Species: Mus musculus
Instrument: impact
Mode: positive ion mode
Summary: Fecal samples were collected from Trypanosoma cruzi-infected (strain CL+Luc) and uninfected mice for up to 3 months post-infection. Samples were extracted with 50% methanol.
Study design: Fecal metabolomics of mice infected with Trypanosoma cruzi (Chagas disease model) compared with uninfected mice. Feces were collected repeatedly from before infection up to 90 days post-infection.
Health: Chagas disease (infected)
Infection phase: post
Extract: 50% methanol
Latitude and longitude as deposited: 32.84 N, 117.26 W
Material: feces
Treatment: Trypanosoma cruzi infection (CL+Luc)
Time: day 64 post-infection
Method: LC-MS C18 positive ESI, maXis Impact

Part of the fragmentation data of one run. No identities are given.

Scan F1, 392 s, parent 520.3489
86.1005:5,104.1109:23,125.0035:6,184.0761:100,185.0788:7,258.1120:3,337.2751:3,502.3295:3

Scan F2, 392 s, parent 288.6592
104.1119:7,109.1052:4,125.0027:5,184.0753:17,191.0741:6,196.9361:4,209.0848:7,218.0665:4,233.0838:100,234.0868:13

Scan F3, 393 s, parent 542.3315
86.0998:6,104.1107:46,146.9837:18,166.0890:8,184.0773:53,337.2773:10,421.1207:26,483.2503:100,484.2516:29,542.3258:26

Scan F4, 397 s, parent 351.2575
123.0482:8,179.0395:6,311.1914:12,325.2061:11,329.1992:8,333.1726:6,343.2123:6,349.1842:8,349.2364:62,351.2534:100

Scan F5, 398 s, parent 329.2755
81.0745:79,95.0901:100,107.0890:40,109.1049:85,121.1047:46,123.1196:31,131.0891:32,135.1204:42,261.2243:36,279.2350:32

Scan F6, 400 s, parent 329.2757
81.0746:79,93.0737:58,95.0899:96,107.0896:48,109.1050:100,121.1039:70,123.1202:39,135.1205:43,261.2242:37,279.2348:36

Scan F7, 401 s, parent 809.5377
131.0741:40,351.2501:25,483.3097:36,737.5032:100,738.5066:35

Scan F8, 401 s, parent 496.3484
86.1007:5,104.1107:21,125.0027:6,184.0757:100,185.0784:6,258.1100:2,313.2745:6,478.3292:3

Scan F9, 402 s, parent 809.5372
131.0735:50,335.1902:15,351.2562:15,481.3266:14,483.3067:29,518.3239:31,737.5027:100,738.5067:27

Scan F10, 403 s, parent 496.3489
86.1005:5,104.1105:24,125.0028:7,184.0756:100,185.0783:7,258.1122:3,313.2746:5,478.3304:4

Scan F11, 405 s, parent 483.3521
89.0635:5,177.1140:4,201.1687:4,259.1583:4,308.2955:10,313.2778:7,333.2411:7,335.1974:4,463.2820:5,481.3293:100

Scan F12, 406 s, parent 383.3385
95.0905:37,107.0883:33,121.1044:36,133.1045:53,145.1040:71,147.1194:66,157.1046:100,159.1202:76,173.1353:34,365.3221:37

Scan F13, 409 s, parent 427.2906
149.0997:100,150.1028:10,175.1146:15,189.1304:46,191.1079:10,203.1460:13,337.2070:24,355.2170:15,424.3447:13,425.3463:21

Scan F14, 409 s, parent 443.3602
109.1038:18,133.1062:14,135.1203:16,145.1044:20,149.0989:100,159.1203:20,175.1162:15,189.1289:64,203.1455:18,425.3404:23

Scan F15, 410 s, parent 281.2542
81.0744:95,83.0901:47,93.0731:37,95.0896:100,105.0732:35,107.0893:50,109.1050:58,121.1042:51,133.1044:55,147.1203:38

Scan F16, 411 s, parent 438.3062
140.0729:11,149.1002:8,155.0146:8,158.9995:5,266.2860:100,267.2908:27,284.2958:29,355.2145:6,364.2607:7,420.2879:6

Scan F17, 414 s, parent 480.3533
86.1011:17,104.1106:73,125.0027:43,165.0929:15,166.0644:7,181.0278:34,184.0753:100,185.0777:8,240.1018:32,356.1506:6

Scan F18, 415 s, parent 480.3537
86.1000:17,98.9881:5,104.1103:65,125.0028:48,165.0938:19,166.0647:6,181.0285:32,184.0753:100,185.0797:11,240.1013:36

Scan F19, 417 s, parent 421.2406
146.9844:77,203.0456:20,221.0574:45,321.1444:100,322.1517:19,337.2058:28,351.1861:19,355.2184:45,369.1960:13,419.1819:22

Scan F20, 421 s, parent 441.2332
109.1053:4,135.1229:4,144.0853:4,147.1190:4,149.0984:13,159.1185:4,165.0938:13,174.0943:3,189.1295:6,441.2267:100

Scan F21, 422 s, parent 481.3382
86.1001:24,104.1110:70,125.0031:31,165.0949:40,184.0755:100,187.0386:31,224.0945:55,240.1013:29,317.2469:89,318.2499:25

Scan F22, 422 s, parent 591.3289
131.0730:6,180.1048:36,181.1069:5,299.1414:26,300.1447:5,301.1572:100,302.1594:18,303.1737:14,304.1765:4,466.2336:13

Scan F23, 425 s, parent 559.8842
117.0935:14,131.0729:79,175.1338:11,201.0986:12,230.1203:14,259.1378:14,526.3387:100,526.8449:49,527.3387:16,557.2850:11

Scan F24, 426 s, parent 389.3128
119.0890:35,121.1045:40,133.1036:39,135.1200:65,147.1200:60,149.1354:56,161.1355:54,215.1825:52,261.1875:43,371.2942:100

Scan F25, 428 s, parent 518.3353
117.0926:19,131.0755:24,184.0750:27,230.1270:18,482.3153:100,482.8187:52,489.3251:21,491.3035:18,515.3277:26,515.3718:40

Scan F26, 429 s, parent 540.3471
103.0413:2,117.0941:3,131.0744:4,175.1321:1,419.2297:2,504.3285:5,504.8318:6,511.3323:2,511.8416:1,540.3398:100

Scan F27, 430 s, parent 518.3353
117.0960:51,184.0742:44,375.1957:51,482.3175:39,489.3252:56,491.2769:33,515.2719:25,515.3281:49,515.3673:100,516.3259:49

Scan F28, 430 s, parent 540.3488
103.0434:69,117.0955:67,131.0712:82,233.1796:73,242.2838:59,419.2249:72,504.3244:61,504.8295:100,511.3367:94,538.3635:55

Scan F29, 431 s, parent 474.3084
131.0734:15,159.1203:13,165.0923:33,201.0996:20,259.1370:12,438.2906:100,438.7901:71,439.2959:16,471.2514:13,471.3400:12

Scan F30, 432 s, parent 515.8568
117.0948:60,131.0718:24,175.1370:35,331.2050:29,375.2007:30,482.3212:31,489.3260:22,513.2899:34,513.3511:65,514.2588:100

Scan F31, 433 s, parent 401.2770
95.0900:7,135.1194:9,147.1205:5,149.1350:4,151.0784:100,152.0808:11,191.1087:32,192.1111:4,203.1833:4,205.1246:13

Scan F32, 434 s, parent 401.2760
97.1047:5,147.1179:5,151.0787:100,152.0818:12,161.1355:5,177.0937:17,177.1311:5,189.0965:5,191.1093:41,205.1261:20

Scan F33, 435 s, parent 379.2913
107.0899:4,120.0700:6,123.0471:100,124.0517:11,149.0653:4,163.0785:3,169.0263:3,333.2775:6,361.2758:18,362.2790:9

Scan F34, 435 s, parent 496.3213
95.0901:10,98.9890:48,155.0136:100,173.0276:12,184.0768:21,331.1766:10,447.2534:13,467.3121:21,467.8219:10,494.3124:13

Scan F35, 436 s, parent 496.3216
98.9886:41,117.0593:11,155.0121:100,175.1428:13,184.0770:23,447.2548:11,467.3142:25,467.8069:13,493.2869:10,494.3249:12

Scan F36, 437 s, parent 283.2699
83.0902:44,93.0740:49,95.0898:47,97.0685:32,97.1053:34,107.0892:51,121.1044:52,135.1197:58,149.1354:39,281.2499:100

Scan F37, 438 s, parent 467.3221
151.0779:7,194.1328:6,317.2469:100,318.2509:17,319.2551:5,339.2244:4,357.2260:3,465.2972:8

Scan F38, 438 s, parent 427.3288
135.1195:6,151.0786:100,152.0818:10,177.0925:5,191.1092:22,205.1249:8,321.2089:4,339.2215:17,357.2338:13,375.2424:3

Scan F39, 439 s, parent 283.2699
81.0747:45,83.0900:84,93.0739:62,95.0890:55,97.0692:44,97.1053:61,107.0893:73,121.1049:67,135.1201:82,281.2504:100

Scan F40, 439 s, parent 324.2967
67.0601:27,81.0742:64,93.0736:28,95.0899:100,109.1049:62,121.1048:27,123.1200:23,133.1039:26,306.2802:89,307.2665:35

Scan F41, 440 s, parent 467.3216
151.0795:9,191.1077:5,194.1316:6,315.2270:5,317.2460:100,318.2487:24,340.2287:6,413.3416:5,465.2357:5,465.3069:15

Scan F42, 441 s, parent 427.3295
135.1193:10,151.0782:100,152.0814:6,165.0927:6,177.0942:6,191.1089:26,205.1250:7,339.2217:35,340.2266:9,357.2324:21

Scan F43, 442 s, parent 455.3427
81.0740:12,95.0879:9,115.0404:100,119.0884:9,139.1152:9,159.1192:17,161.1336:11,199.1461:9,363.2893:10,453.2714:12

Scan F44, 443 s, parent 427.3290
95.0893:5,109.1045:5,135.1199:5,151.0780:100,161.1355:5,191.1083:22,205.1238:6,321.2126:5,339.2226:25,357.2316:21

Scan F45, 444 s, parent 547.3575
103.0425:69,117.0938:100,175.1369:68,184.0736:87,317.1581:45,375.2016:47,433.2429:56,487.2811:99,518.3407:55,518.8398:44

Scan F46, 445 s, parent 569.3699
103.0421:52,117.0947:100,165.0924:65,175.1336:36,361.1812:74,419.2211:57,533.3500:42,535.3084:38,540.3569:75,540.8551:40

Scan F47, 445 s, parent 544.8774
103.0453:50,104.1103:39,117.0932:90,175.1352:49,313.2010:46,375.1989:59,433.2390:45,487.2775:100,491.2831:49,518.3419:83

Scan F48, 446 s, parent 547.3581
103.0424:48,104.1117:39,175.1348:36,184.0764:100,375.2008:40,433.2407:41,487.2788:92,491.2851:54,518.3455:60,518.8495:44

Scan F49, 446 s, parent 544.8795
103.0430:47,117.0939:93,175.1372:52,313.2057:54,341.3087:68,375.1953:53,433.2433:44,487.2828:100,518.3408:90,543.3507:60

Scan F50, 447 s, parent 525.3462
86.1001:4,104.1108:24,125.0011:4,184.0756:100,185.0791:6,341.3045:18,342.3153:3,389.2194:3,496.3292:6,506.3629:4

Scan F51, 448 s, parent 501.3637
355.2207:7,413.3033:11,467.3107:21,467.8192:16,498.3519:11,499.3337:41,499.3768:100

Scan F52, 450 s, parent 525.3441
104.1106:27,125.0016:5,184.0760:100,185.0794:7,341.3073:15,342.3080:6,389.2194:5,447.2688:5,496.3316:8,506.3621:4

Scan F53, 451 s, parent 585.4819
131.0732:10,253.2178:11,261.2236:24,279.2335:100,280.2374:14,297.2430:25,547.3445:20,547.8510:11,583.3569:55,583.8607:38

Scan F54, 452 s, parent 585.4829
123.1196:16,131.0737:15,261.2224:24,279.2334:100,280.2362:17,297.2445:25,547.3458:20,547.8493:14,583.3594:59,583.8575:36

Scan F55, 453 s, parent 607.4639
131.0735:34,165.0930:20,293.2111:8,306.0717:10,337.2351:100,338.2376:19,569.3613:22,569.8613:16,605.3692:73,605.8696:55

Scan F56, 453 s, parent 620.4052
117.0951:50,131.0731:69,175.1343:35,353.1993:40,371.2101:28,540.0030:40,584.3837:100,584.8850:63,585.3822:32,617.3987:28

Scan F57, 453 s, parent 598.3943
117.0948:56,131.0735:65,175.1366:46,261.2238:17,327.1838:16,462.2687:16,562.3702:100,562.8694:73,563.3740:17,569.3793:23

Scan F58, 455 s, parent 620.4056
99.0843:32,117.0946:100,131.0736:80,175.1341:47,313.1994:31,347.1699:38,521.2966:43,540.0033:37,591.3912:42,591.8942:36

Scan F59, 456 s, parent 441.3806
95.0901:63,121.1040:48,133.1045:50,135.1198:49,161.1346:75,163.1510:100,203.1820:59,215.1810:57,229.1983:47,423.3609:61

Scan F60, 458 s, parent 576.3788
103.0431:33,115.0789:36,117.0946:100,175.1351:65,276.0635:72,375.1990:68,433.2414:49,491.2818:39,547.3654:84,547.8774:40

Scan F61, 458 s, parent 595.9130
117.0947:100,175.1371:86,233.1761:51,389.2509:46,419.2303:45,477.2702:53,535.3095:55,569.3749:62,569.8837:48,593.3528:61

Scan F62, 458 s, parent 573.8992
103.0431:65,117.0943:100,175.1353:93,233.1804:45,276.0684:97,375.1980:47,433.2390:84,491.2821:47,547.3636:57,549.3253:45

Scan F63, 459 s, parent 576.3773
103.0441:81,117.0947:80,175.1375:46,276.0670:82,317.1553:50,375.2027:100,389.2512:44,433.2379:75,547.3691:82,549.3281:83

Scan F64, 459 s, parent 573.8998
103.0428:73,117.0943:62,175.1348:90,253.2154:39,313.2017:37,375.2001:56,433.2382:42,491.2837:38,547.3620:100,549.3270:40

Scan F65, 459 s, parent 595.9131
99.0835:29,117.0946:100,175.1337:72,311.2216:27,361.1887:39,535.3131:27,562.3645:33,569.3773:54,592.8935:29,593.3491:28

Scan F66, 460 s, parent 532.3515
103.0799:13,117.0952:16,131.0730:32,496.3321:100,496.8342:62,497.3317:24

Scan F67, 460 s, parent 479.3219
133.1040:23,163.1494:31,165.0913:61,187.0398:37,306.2795:33,327.1945:42,328.1991:26,341.2995:29,395.2585:100,396.2625:42

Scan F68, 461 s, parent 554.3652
117.0935:47,131.0715:29,145.0881:86,175.1352:30,313.2714:74,331.1685:33,389.2171:41,447.2804:33,525.3531:100,525.8566:58

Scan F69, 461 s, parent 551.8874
117.0938:78,131.0722:62,145.0870:52,157.1238:39,175.1323:37,313.2721:100,389.2133:60,505.2990:40,525.3497:93,525.8511:90

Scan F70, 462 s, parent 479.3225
119.0902:16,165.0933:46,187.0386:18,283.1724:16,327.1944:100,328.1982:19,341.3079:20,395.2549:75,461.2974:17,477.3044:16

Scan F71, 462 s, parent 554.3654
117.0585:28,117.0946:46,145.0885:75,175.1353:43,313.2745:77,389.2206:62,505.2967:33,525.3533:100,525.8524:66,526.3654:25

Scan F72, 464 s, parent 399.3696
133.1064:100,135.1187:84,163.1506:70,173.1338:51,188.1093:53,215.1815:66,228.1390:55,311.2917:55,337.2029:91,373.1936:75

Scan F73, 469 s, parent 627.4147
99.0853:41,103.0429:62,117.0939:100,175.1368:64,361.1835:53,389.2533:40,419.2299:36,477.2656:72,593.3501:42,598.3988:47

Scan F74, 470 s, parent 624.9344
117.0950:40,175.1364:20,186.1283:12,233.1747:13,361.1843:15,419.2269:12,477.2657:13,621.4053:13,622.0303:100,623.0281:14

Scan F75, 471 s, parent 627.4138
103.0428:58,117.0950:100,175.1365:63,233.1771:51,313.2016:50,361.1828:42,419.2270:61,593.3530:42,598.3993:49,598.8971:43

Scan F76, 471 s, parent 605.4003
103.0441:30,115.0796:35,117.0949:76,157.1261:30,165.0945:100,175.1362:53,375.1976:43,433.2446:35,491.2844:45,549.3209:30

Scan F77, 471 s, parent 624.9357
117.0940:24,175.1362:18,233.1792:16,419.2278:10,477.2726:10,535.3058:14,540.0123:11,621.4149:11,622.0300:100,623.0333:16

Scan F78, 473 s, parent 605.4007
117.0941:80,157.1067:55,165.0940:100,265.0471:61,433.2379:64,459.2436:50,491.2841:67,549.3314:47,603.3174:49,603.4191:56

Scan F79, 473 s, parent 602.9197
103.0409:61,165.0946:72,175.1362:59,265.0453:81,339.2909:72,375.2005:100,389.2504:63,433.2390:61,576.3804:55,599.4044:97

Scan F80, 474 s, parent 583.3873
117.0970:54,145.0892:100,175.1354:36,331.2176:32,339.2879:68,389.2112:39,447.2530:51,554.3676:99,554.8762:38,563.3420:44

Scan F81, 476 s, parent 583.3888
117.0572:42,117.0948:59,145.0878:77,175.1361:42,313.1999:42,339.2864:81,389.2162:37,505.2997:52,554.3690:100,554.8682:56

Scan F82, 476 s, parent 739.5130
86.1010:79,116.0742:47,120.0843:59,233.1674:22,263.1409:100,346.2736:21,459.3584:96,460.3615:39,737.4856:83,737.9879:74

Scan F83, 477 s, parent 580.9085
117.0578:48,117.0946:92,145.0893:85,339.2920:93,340.2934:51,447.2600:90,505.2987:48,554.3729:100,554.8695:63,563.3344:48

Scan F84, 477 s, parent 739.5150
86.1002:29,116.0735:17,117.0946:10,120.0849:19,233.1691:11,263.1411:39,459.3600:35,460.3604:12,737.4860:100,737.9887:90

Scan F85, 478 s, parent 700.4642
115.0767:23,117.0933:100,157.1255:36,175.1353:57,186.1292:33,233.1780:34,331.2119:24,391.2028:27,623.3627:30,671.9509:30

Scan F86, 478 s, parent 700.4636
117.0955:100,175.1349:55,233.1775:29,371.2447:20,391.1974:28,507.2756:28,565.3232:23,623.3573:26,671.4495:21,681.3990:23

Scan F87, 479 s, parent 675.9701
103.0429:35,115.0805:46,117.0937:100,133.0879:41,157.1061:40,157.1256:53,175.1348:71,233.1763:84,447.2956:29,579.3383:28

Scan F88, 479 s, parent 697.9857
87.0477:28,117.0952:100,157.1070:32,158.0771:34,175.1357:65,186.1265:58,233.1761:52,681.4026:29,694.4640:90,694.9677:48

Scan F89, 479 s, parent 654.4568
117.0939:79,157.1250:41,175.1355:100,233.1754:31,313.2026:35,331.2149:27,361.1847:26,419.2259:31,651.3961:43,652.3935:25

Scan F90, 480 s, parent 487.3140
109.1058:8,123.1196:7,151.0788:7,154.0672:8,169.0868:7,181.0882:8,197.0830:100,198.0858:13,231.1032:9,237.1153:12

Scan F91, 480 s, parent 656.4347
103.0443:47,117.0941:100,175.1349:78,233.1761:41,361.1879:47,389.2496:42,477.2691:41,535.3063:43,627.4198:44,651.3925:50

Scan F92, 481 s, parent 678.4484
103.0420:62,117.0944:100,175.1352:71,233.1770:46,313.2027:49,389.2533:63,463.2567:52,521.2936:41,579.3427:51,637.3758:70

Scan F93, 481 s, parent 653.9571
87.0493:33,103.0443:31,108.0908:31,117.0939:100,157.1056:31,175.1368:97,233.1785:59,535.3100:29,627.9247:33,651.3969:32

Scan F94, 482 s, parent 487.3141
95.0911:6,109.1043:7,123.1208:8,151.0796:9,197.0837:100,198.0870:23,219.1048:8,231.1057:13,237.1125:19,263.1302:7

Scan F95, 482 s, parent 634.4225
103.0413:54,117.0939:100,175.1352:70,233.1763:33,375.2011:56,389.2505:49,433.2451:60,447.2950:43,491.2805:44,631.4495:37

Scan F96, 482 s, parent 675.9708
103.0423:27,117.0947:58,133.0889:23,157.1075:33,157.1213:29,175.1365:57,389.2503:35,447.2991:23,649.4407:27,672.4462:100

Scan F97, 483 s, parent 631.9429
103.0435:43,117.0940:100,157.1249:29,175.1354:60,233.1788:64,389.2519:24,433.2395:39,491.2834:30,605.4133:36,607.3672:44

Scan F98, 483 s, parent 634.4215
103.0420:57,117.0955:100,157.1242:44,175.1373:81,233.1775:45,375.2038:54,433.2406:61,491.2860:43,549.3270:40,605.4155:79

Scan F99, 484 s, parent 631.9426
103.0431:46,117.0951:100,157.1275:31,175.1369:71,233.1777:34,313.2053:36,375.2032:38,433.2451:42,607.3647:30,628.4263:32

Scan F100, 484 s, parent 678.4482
103.0436:53,115.0795:38,117.0944:100,131.0742:56,175.1374:50,349.2106:41,521.2922:26,637.3768:26,675.4279:39,676.4321:33
